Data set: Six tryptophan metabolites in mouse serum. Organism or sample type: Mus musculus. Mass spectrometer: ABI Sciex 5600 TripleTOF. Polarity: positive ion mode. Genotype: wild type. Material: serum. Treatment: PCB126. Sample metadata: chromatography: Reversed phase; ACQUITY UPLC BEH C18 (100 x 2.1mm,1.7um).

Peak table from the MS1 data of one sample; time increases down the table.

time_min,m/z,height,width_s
19.56,349.7902,2.5e2,19
19.56,55.0097,1.8e2,26
19.60,295.8537,7.4e2,17
19.60,361.7956,5.0e2,19
19.60,492.8172,4.9e2,24
19.60,394.7927,3.7e2,7
19.60,379.7835,3.6e2,29
19.60,421.7910,3.2e2,14
19.60,512.8244,2.8e2,19
19.60,467.8080,2.3e2,12
19.64,109.9431,1.2e3,26
19.64,95.9523,6.4e2,26
19.64,104.9575,6.2e2,21
19.64,149.9557,5.3e2,21
19.64,83.4971,4.3e2,31
19.64,387.8146,4.2e2,14
19.64,511.8207,2.9e2,19
19.64,309.2277,2.6e2,24
19.64,384.7617,2.5e2,14
19.64,96.9995,2.0e2,24
19.64,122.5824,2.0e2,12
19.68,494.8123,1.4e3,24
19.68,480.7181,9.2e2,21
19.68,120.9680,8.6e2,26
19.68,513.8172,7.4e2,19
19.68,451.7894,7.1e2,24
19.68,334.7881,6.8e2,21
19.68,481.7225,5.3e2,14
19.68,496.7140,4.6e2,12
19.68,347.8169,4.4e2,14
19.68,76.4859,4.2e2,29
19.68,69.4939,4.1e2,26
19.68,365.7884,4.0e2,26
19.68,471.6948,3.9e2,14
19.68,350.7821,2.3e2,24
19.68,417.7548,1.9e2,19
19.68,71.4880,1.7e2,24
19.68,229.8631,1.6e2,17
19.72,244.8672,5.8e2,17
19.72,378.7934,4.8e2,12
19.72,484.7112,3.7e2,17
19.72,81.9987,3.3e2,26
19.72,370.7650,3.1e2,19
19.76,218.8669,6.5e2,24
19.76,454.7874,3.9e2,17
19.76,685.5705,2.9e2,14
19.76,714.5754,2.2e2,14
